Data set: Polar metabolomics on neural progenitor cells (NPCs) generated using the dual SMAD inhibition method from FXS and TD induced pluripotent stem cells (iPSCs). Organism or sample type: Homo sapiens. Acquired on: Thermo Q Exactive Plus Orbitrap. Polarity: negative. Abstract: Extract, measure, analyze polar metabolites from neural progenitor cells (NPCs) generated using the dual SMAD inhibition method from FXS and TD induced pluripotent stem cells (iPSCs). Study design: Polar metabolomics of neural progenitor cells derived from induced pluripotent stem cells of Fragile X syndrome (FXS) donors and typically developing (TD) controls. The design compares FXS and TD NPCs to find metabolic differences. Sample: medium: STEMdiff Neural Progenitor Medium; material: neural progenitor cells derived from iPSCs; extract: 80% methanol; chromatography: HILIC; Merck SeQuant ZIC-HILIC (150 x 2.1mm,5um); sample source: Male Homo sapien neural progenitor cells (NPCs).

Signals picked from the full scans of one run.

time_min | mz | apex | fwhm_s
1.79 | 106.040 | 3.1e7 | 19
1.81 | 773.535 | 2.2e6 | 9
1.86 | 786.530 | 1.4e6 | 9
1.86 | 887.566 | 1.2e6 | 9
1.86 | 788.546 | 1.1e6 | 11
1.87 | 265.148 | 1.2e6 | 10
1.88 | 311.169 | 1.2e6 | 10
1.91 | 283.264 | 2.9e6 | 13
1.96 | 742.541 | 1.8e6 | 30
1.96 | 311.187 | 2.3e6 | 7
1.98 | 107.035 | 1.3e7 | 26
1.98 | 132.056 | 7.0e6 | 30
1.98 | 118.040 | 2.5e6 | 62
1.98 | 136.050 | 2.4e6 | 39
1.98 | 792.541 | 1.8e6 | 17
1.98 | 818.557 | 1.7e6 | 17
1.98 | 227.201 | 1.4e6 | 10
1.98 | 293.176 | 2.4e6 | 10
1.98 | 374.245 | 2.3e6 | 9
1.98 | 236.096 | 1.5e6 | 7
2.00 | 309.171 | 2.4e6 | 9
2.00 | 846.588 | 1.7e6 | 30
2.03 | 821.576 | 1.4e6 | 30
2.07 | 820.573 | 2.7e6 | 30
2.15 | 157.122 | 2.5e6 | 11
2.22 | 143.107 | 3.7e6 | 9
2.24 | 123.055 | 2.1e6 | 69
2.26 | 83.024 | 9.8e6 | 41
2.26 | 92.024 | 2.7e6 | 36
2.41 | 129.055 | 4.3e6 | 4
2.43 | 297.134 | 1.3e7 | 5
2.45 | 107.035 | 1.1e7 | 23
2.45 | 132.056 | 6.2e6 | 11
2.45 | 213.963 | 1.7e6 | 11
2.45 | 202.108 | 1.4e6 | 7
2.45 | 236.093 | 1.3e6 | 4
2.45 | 115.075 | 1.3e6 | 7
2.48 | 135.044 | 1.4e6 | 26
2.55 | 120.055 | 3.9e6 | 13
2.55 | 105.045 | 3.4e6 | 46
2.55 | 92.024 | 3.3e6 | 9
2.55 | 122.035 | 3.1e6 | 78
2.55 | 136.050 | 3.1e6 | 13
2.55 | 93.008 | 1.7e6 | 60
2.55 | 90.008 | 1.6e6 | 11
2.57 | 106.040 | 4.2e7 | 13
2.57 | 83.024 | 8.7e6 | 20
2.57 | 146.035 | 1.3e6 | 16
2.62 | 123.055 | 2.5e6 | 16
2.71 | 91.021 | 1.8e6 | 16
2.83 | 106.040 | 2.8e7 | 6
2.86 | 123.055 | 2.9e6 | 13
2.86 | 454.318 | 1.8e6 | 24
2.88 | 92.024 | 3.4e6 | 38
2.88 | 105.045 | 3.3e6 | 38
2.88 | 81.044 | 2.7e6 | 71
2.88 | 86.023 | 1.8e6 | 71
2.88 | 138.066 | 1.7e6 | 67
2.88 | 111.055 | 1.6e6 | 87
2.88 | 90.008 | 1.5e6 | 50
2.90 | 94.003 | 1.3e6 | 9
2.95 | 190.054 | 2.6e6 | 28
2.98 | 83.024 | 7.3e6 | 6
3.02 | 107.035 | 1.6e7 | 28
3.02 | 123.055 | 2.4e6 | 10
3.05 | 125.034 | 1.4e6 | 37
3.07 | 121.028 | 1.8e6 | 168
3.14 | 135.011 | 1.3e6 | 14
3.15 | 353.049 | 1.7e6 | 14
3.21 | 121.028 | 1.7e6 | 69
3.28 | 106.040 | 3.8e7 | 20
3.28 | 92.024 | 3.4e6 | 16
3.28 | 105.045 | 3.0e6 | 11
3.28 | 123.055 | 2.6e6 | 23
3.36 | 107.035 | 1.6e7 | 7
3.45 | 83.024 | 1.2e7 | 11
3.45 | 148.051 | 3.4e6 | 13
3.45 | 105.045 | 3.3e6 | 6
3.52 | 106.040 | 2.8e7 | 6
3.69 | 106.040 | 5.1e7 | 14
3.69 | 107.035 | 2.2e7 | 19
3.69 | 132.056 | 1.3e7 | 94
3.69 | 83.024 | 1.1e7 | 13
3.69 | 92.024 | 3.6e6 | 10
3.69 | 123.055 | 2.9e6 | 16
3.69 | 81.044 | 2.2e6 | 24
3.69 | 138.066 | 1.4e6 | 17
3.69 | 168.066 | 1.2e6 | 16
3.79 | 94.979 | 3.9e6 | 20
3.88 | 106.040 | 3.0e7 | 10
3.88 | 123.055 | 2.1e6 | 7
3.98 | 122.035 | 2.4e6 | 19
4.02 | 109.039 | 1.6e7 | 94
4.05 | 83.024 | 1.7e7 | 10
4.05 | 92.024 | 5.7e6 | 23
4.05 | 105.045 | 4.8e6 | 34
4.05 | 171.067 | 4.8e6 | 27
4.05 | 123.055 | 4.2e6 | 10
4.05 | 159.067 | 3.9e6 | 27
4.05 | 107.043 | 3.7e6 | 9
4.05 | 95.024 | 2.5e6 | 28
4.05 | 177.077 | 2.3e6 | 27
4.05 | 146.035 | 2.2e6 | 10
4.05 | 86.023 | 2.1e6 | 34
4.05 | 173.046 | 2.1e6 | 27
4.05 | 114.018 | 2.1e6 | 111
4.05 | 173.082 | 2.0e6 | 40
4.05 | 198.078 | 2.0e6 | 27
4.05 | 96.055 | 1.8e6 | 40
4.05 | 164.046 | 1.6e6 | 10
4.05 | 150.030 | 1.6e6 | 27
4.05 | 100.998 | 1.4e6 | 6
4.05 | 135.055 | 1.4e6 | 27
4.05 | 152.045 | 1.3e6 | 29
4.05 | 165.077 | 1.3e6 | 36
4.19 | 107.035 | 2.1e7 | 20
4.19 | 83.024 | 1.5e7 | 14
4.19 | 109.039 | 1.4e7 | 87
4.19 | 91.029 | 1.0e7 | 97
4.19 | 134.035 | 5.8e6 | 49
4.19 | 148.051 | 5.7e6 | 40
4.19 | 120.055 | 5.5e6 | 51
4.19 | 131.035 | 5.5e6 | 17
4.19 | 130.040 | 5.0e6 | 27
4.19 | 157.051 | 4.9e6 | 27
4.19 | 121.051 | 4.5e6 | 41
4.19 | 92.024 | 4.4e6 | 7
4.19 | 105.045 | 4.3e6 | 7
4.19 | 150.066 | 4.2e6 | 118
4.19 | 136.050 | 4.2e6 | 17
4.19 | 122.035 | 4.1e6 | 17
4.19 | 133.051 | 3.9e6 | 17
4.19 | 186.078 | 3.7e6 | 27
4.19 | 124.050 | 3.6e6 | 41
4.19 | 107.024 | 3.5e6 | 40
4.19 | 81.044 | 3.4e6 | 27
4.19 | 147.067 | 3.3e6 | 28
4.19 | 107.043 | 2.7e6 | 17
4.19 | 110.035 | 2.5e6 | 17
4.19 | 175.062 | 2.5e6 | 17
4.19 | 99.019 | 2.4e6 | 100
4.19 | 111.055 | 2.3e6 | 17
4.19 | 189.077 | 2.2e6 | 27
4.19 | 149.046 | 2.1e6 | 27
4.19 | 108.019 | 2.1e6 | 17
4.19 | 93.008 | 2.1e6 | 17
4.19 | 90.008 | 2.0e6 | 11
4.19 | 144.056 | 2.0e6 | 28
4.19 | 87.007 | 2.0e6 | 7
4.19 | 86.023 | 1.9e6 | 18
4.19 | 172.062 | 1.8e6 | 9
4.19 | 137.034 | 1.7e6 | 60
4.19 | 97.039 | 1.7e6 | 95
4.19 | 108.055 | 1.6e6 | 49
4.19 | 213.089 | 1.5e6 | 27
4.19 | 187.062 | 1.5e6 | 17
4.19 | 160.051 | 1.4e6 | 17
4.19 | 202.073 | 1.4e6 | 17
4.19 | 134.071 | 1.4e6 | 40
4.19 | 138.030 | 1.4e6 | 27
4.19 | 123.019 | 1.3e6 | 30
4.19 | 184.062 | 1.3e6 | 27
4.19 | 158.046 | 1.2e6 | 17
4.19 | 116.024 | 1.2e6 | 17
4.19 | 216.089 | 1.2e6 | 17
4.19 | 166.061 | 1.1e6 | 28
4.19 | 139.050 | 1.1e6 | 28
4.19 | 201.078 | 1.1e6 | 17
4.21 | 82.040 | 3.0e6 | 100
4.21 | 441.210 | 2.4e6 | 13
4.21 | 138.066 | 2.1e6 | 21
4.21 | 94.003 | 1.8e6 | 10
4.24 | 220.101 | 3.1e7 | 20
4.26 | 87.007 | 2.2e6 | 10
4.26 | 123.044 | 2.1e6 | 51
4.29 | 222.097 | 1.4e6 | 20
4.31 | 111.055 | 1.7e6 | 7
4.36 | 105.045 | 3.1e6 | 10
4.38 | 121.028 | 1.7e6 | 54
4.43 | 218.103 | 3.4e7 | 20
4.45 | 437.214 | 2.0e6 | 13
4.47 | 92.024 | 2.5e6 | 7
4.55 | 106.040 | 5.1e7 | 20
4.55 | 132.056 | 1.2e7 | 87
4.55 | 121.051 | 3.8e6 | 4
4.55 | 74.023 | 1.3e6 | 110
4.62 | 251.079 | 1.2e6 | 17
4.64 | 106.040 | 5.3e7 | 10
4.64 | 92.024 | 5.2e6 | 14
4.64 | 82.028 | 5.2e6 | 102
4.64 | 105.045 | 4.4e6 | 23
4.64 | 81.044 | 3.9e6 | 68
4.64 | 123.055 | 3.9e6 | 14
4.64 | 111.055 | 2.4e6 | 54
4.64 | 86.023 | 2.2e6 | 60
4.64 | 138.066 | 2.2e6 | 14
4.64 | 125.034 | 2.1e6 | 57
4.64 | 130.050 | 2.0e6 | 18
4.64 | 119.024 | 1.4e6 | 47
4.64 | 117.020 | 1.1e6 | 11
4.74 | 190.072 | 2.2e6 | 18
4.76 | 83.024 | 1.2e7 | 9
4.76 | 123.055 | 3.3e6 | 11
4.76 | 111.019 | 1.8e6 | 33
4.83 | 164.071 | 9.8e6 | 14
4.88 | 123.044 | 2.1e6 | 48
4.95 | 89.023 | 7.7e6 | 6
5.00 | 106.040 | 5.3e7 | 27
5.00 | 83.024 | 1.2e7 | 43
5.00 | 145.051 | 1.1e7 | 57
5.00 | 148.051 | 4.9e6 | 65
5.00 | 105.045 | 4.7e6 | 17
5.00 | 118.040 | 4.3e6 | 40
5.00 | 92.024 | 4.3e6 | 10
5.00 | 121.051 | 4.2e6 | 27
5.00 | 122.035 | 4.2e6 | 38
5.00 | 107.024 | 3.3e6 | 28
5.00 | 123.055 | 3.3e6 | 31
5.00 | 162.066 | 2.5e6 | 65
5.00 | 93.008 | 2.4e6 | 30
5.00 | 93.033 | 2.3e6 | 19
5.00 | 90.008 | 2.2e6 | 17
5.00 | 121.039 | 2.1e6 | 58
5.00 | 138.066 | 1.7e6 | 48
5.00 | 98.023 | 1.7e6 | 122
5.00 | 161.046 | 1.6e6 | 31
5.00 | 135.030 | 1.3e6 | 19
5.00 | 210.078 | 1.3e6 | 44
5.00 | 152.045 | 1.2e6 | 65
5.04 | 160.060 | 2.3e6 | 16
5.09 | 226.083 | 1.1e6 | 19
5.11 | 89.023 | 2.7e8 | 10
5.14 | 187.041 | 2.4e7 | 13
5.14 | 120.055 | 3.9e6 | 7
5.16 | 90.026 | 9.8e6 | 10
5.16 | 186.045 | 6.3e6 | 11
5.16 | 130.086 | 2.8e6 | 4
5.16 | 87.007 | 1.4e6 | 19
5.16 | 270.976 | 1.4e6 | 14
5.16 | 288.986 | 1.4e6 | 14
5.19 | 94.979 | 6.1e6 | 96
5.19 | 118.040 | 4.0e6 | 14
5.19 | 89.026 | 1.8e6 | 10
5.23 | 89.023 | 2.6e8 | 9
5.23 | 146.045 | 3.2e6 | 11
5.26 | 93.033 | 2.5e6 | 6
5.28 | 106.040 | 4.2e7 | 14
5.28 | 130.086 | 9.1e6 | 14
5.28 | 91.029 | 6.6e6 | 31
5.28 | 134.035 | 3.9e6 | 14
5.28 | 120.055 | 3.8e6 | 7
5.28 | 121.051 | 3.5e6 | 30
5.28 | 105.044 | 3.2e6 | 9
5.28 | 107.024 | 2.6e6 | 20
5.35 | 93.033 | 2.2e6 | 8
5.35 | 123.044 | 2.2e6 | 18
5.40 | 217.083 | 5.1e6 | 13
5.45 | 89.023 | 4.3e7 | 13
5.45 | 456.186 | 1.4e6 | 13
5.47 | 120.055 | 4.0e6 | 10
5.49 | 82.040 | 1.9e6 | 7
5.49 | 117.019 | 1.2e6 | 6
5.50 | 455.182 | 8.5e6 | 13
5.52 | 128.034 | 2.8e7 | 7
5.56 | 235.076 | 3.8e6 | 4
5.56 | 79.955 | 3.2e6 | 10
5.56 | 93.033 | 2.3e6 | 13
5.59 | 237.091 | 6.8e8 | 14
5.59 | 475.190 | 6.8e7 | 13
5.59 | 128.034 | 3.1e7 | 10
5.59 | 238.089 | 3.4e6 | 15
5.59 | 121.028 | 1.6e6 | 17
5.61 | 79.955 | 3.6e6 | 6
5.63 | 89.023 | 2.0e7 | 6
5.64 | 259.073 | 1.5e6 | 57
5.66 | 122.975 | 2.9e6 | 17
5.68 | 91.029 | 5.6e6 | 6
5.68 | 74.023 | 1.2e6 | 23
5.77 | 89.023 | 2.1e7 | 14
5.80 | 91.029 | 5.6e6 | 11
5.82 | 83.024 | 9.5e6 | 50
5.82 | 146.045 | 5.9e6 | 4
5.82 | 497.173 | 4.7e6 | 16
5.82 | 82.040 | 2.0e6 | 60
5.82 | 114.018 | 1.1e6 | 54
5.82 | 94.003 | 1.1e6 | 14
5.84 | 82.028 | 3.5e6 | 60
5.87 | 81.044 | 2.6e6 | 108
5.87 | 411.057 | 2.0e6 | 31
5.92 | 116.034 | 1.7e6 | 16
5.96 | 91.029 | 4.9e6 | 10
5.96 | 98.023 | 1.9e6 | 44
5.96 | 74.023 | 1.4e6 | 83
6.03 | 242.078 | 1.3e6 | 13
6.06 | 106.040 | 2.8e7 | 14
6.06 | 121.028 | 1.7e6 | 90
6.15 | 93.033 | 2.3e6 | 101
6.18 | 107.035 | 2.2e7 | 13
6.18 | 145.051 | 1.1e7 | 30
6.18 | 132.056 | 1.1e7 | 51
6.18 | 109.039 | 1.0e7 | 71
6.18 | 131.035 | 7.0e6 | 10
6.18 | 91.029 | 6.9e6 | 10
6.18 | 157.051 | 5.3e6 | 14
6.18 | 118.040 | 5.1e6 | 19
6.18 | 148.051 | 4.9e6 | 44
6.18 | 120.055 | 4.8e6 | 38
6.18 | 134.035 | 4.8e6 | 29
6.18 | 122.035 | 4.7e6 | 27
6.18 | 171.067 | 4.6e6 | 29
6.18 | 130.040 | 4.4e6 | 29
6.18 | 105.045 | 4.2e6 | 34
6.18 | 133.051 | 4.2e6 | 29
6.18 | 121.051 | 4.2e6 | 34
6.18 | 136.050 | 4.0e6 | 44
6.18 | 163.062 | 4.0e6 | 43
6.18 | 159.067 | 3.6e6 | 44
6.18 | 92.024 | 3.2e6 | 31
6.18 | 147.067 | 3.0e6 | 29
6.18 | 123.055 | 2.9e6 | 43
6.18 | 175.062 | 2.9e6 | 30
6.18 | 90.008 | 2.6e6 | 11
6.18 | 124.050 | 2.6e6 | 48
6.18 | 189.077 | 2.5e6 | 23
6.18 | 162.066 | 2.5e6 | 29
6.18 | 172.062 | 2.4e6 | 14
6.18 | 187.062 | 2.2e6 | 11
6.18 | 177.077 | 2.0e6 | 43
6.18 | 202.073 | 2.0e6 | 16
6.18 | 198.078 | 2.0e6 | 30
6.18 | 149.046 | 2.0e6 | 23
6.18 | 160.051 | 2.0e6 | 17
6.18 | 173.046 | 1.9e6 | 23
6.18 | 146.071 | 1.9e6 | 29
6.18 | 216.089 | 1.9e6 | 11
6.18 | 93.008 | 1.9e6 | 23
6.18 | 146.035 | 1.9e6 | 24
6.18 | 110.035 | 1.8e6 | 60
6.18 | 144.056 | 1.8e6 | 44
6.18 | 161.046 | 1.7e6 | 23
6.18 | 119.024 | 1.7e6 | 16
6.18 | 214.073 | 1.6e6 | 11
6.18 | 108.019 | 1.6e6 | 44
6.18 | 213.089 | 1.6e6 | 11
6.18 | 210.078 | 1.5e6 | 17
6.18 | 190.073 | 1.4e6 | 29
6.18 | 95.024 | 1.4e6 | 72
6.18 | 164.046 | 1.4e6 | 27
6.18 | 184.062 | 1.4e6 | 14
6.18 | 228.089 | 1.4e6 | 4
6.18 | 150.030 | 1.3e6 | 26
6.18 | 201.078 | 1.3e6 | 14
6.18 | 225.089 | 1.3e6 | 9
6.18 | 137.035 | 1.3e6 | 43
6.18 | 116.024 | 1.3e6 | 29
6.18 | 96.055 | 1.2e6 | 44
6.18 | 138.030 | 1.2e6 | 26
6.18 | 166.061 | 1.2e6 | 29
6.18 | 123.019 | 1.1e6 | 43
6.18 | 188.057 | 1.1e6 | 13
6.18 | 135.030 | 1.1e6 | 26
6.18 | 117.020 | 1.1e6 | 10
6.27 | 106.040 | 3.4e7 | 7
6.34 | 129.018 | 1.5e6 | 20
6.37 | 191.019 | 1.5e6 | 16
6.39 | 106.040 | 2.7e7 | 10
6.41 | 116.070 | 6.4e6 | 14
6.53 | 158.045 | 1.4e6 | 16
6.56 | 106.040 | 2.5e7 | 11
6.56 | 131.035 | 3.3e6 | 28
6.58 | 166.053 | 1.1e6 | 95
6.65 | 114.055 | 1.9e7 | 13
6.68 | 91.029 | 3.8e6 | 7
6.75 | 180.066 | 1.1e7 | 13
6.75 | 202.048 | 1.5e6 | 17
6.75 | 383.123 | 1.6e6 | 10
6.77 | 354.032 | 1.2e6 | 11
6.84 | 91.029 | 5.2e6 | 7
6.86 | 106.040 | 3.5e7 | 16
6.86 | 107.035 | 1.6e7 | 28
6.86 | 131.035 | 4.5e6 | 16
6.86 | 122.035 | 3.6e6 | 10
6.86 | 134.035 | 3.4e6 | 17
6.86 | 105.045 | 3.1e6 | 36
6.86 | 90.008 | 1.9e6 | 6
6.89 | 89.023 | 1.0e7 | 14
6.94 | 172.957 | 2.7e6 | 68
6.96 | 91.029 | 3.7e6 | 7
6.96 | 122.035 | 2.1e6 | 26
6.98 | 76.969 | 1.3e6 | 92
7.01 | 94.979 | 8.4e6 | 112
7.10 | 367.105 | 1.5e6 | 10
7.10 | 111.019 | 1.4e6 | 26
7.13 | 287.052 | 2.1e6 | 14
7.15 | 135.029 | 2.5e7 | 13
7.15 | 323.079 | 1.9e6 | 10
7.15 | 105.045 | 1.5e6 | 6
7.29 | 91.029 | 3.2e6 | 9
7.32 | 245.043 | 4.5e6 | 11
7.36 | 135.029 | 1.1e7 | 6
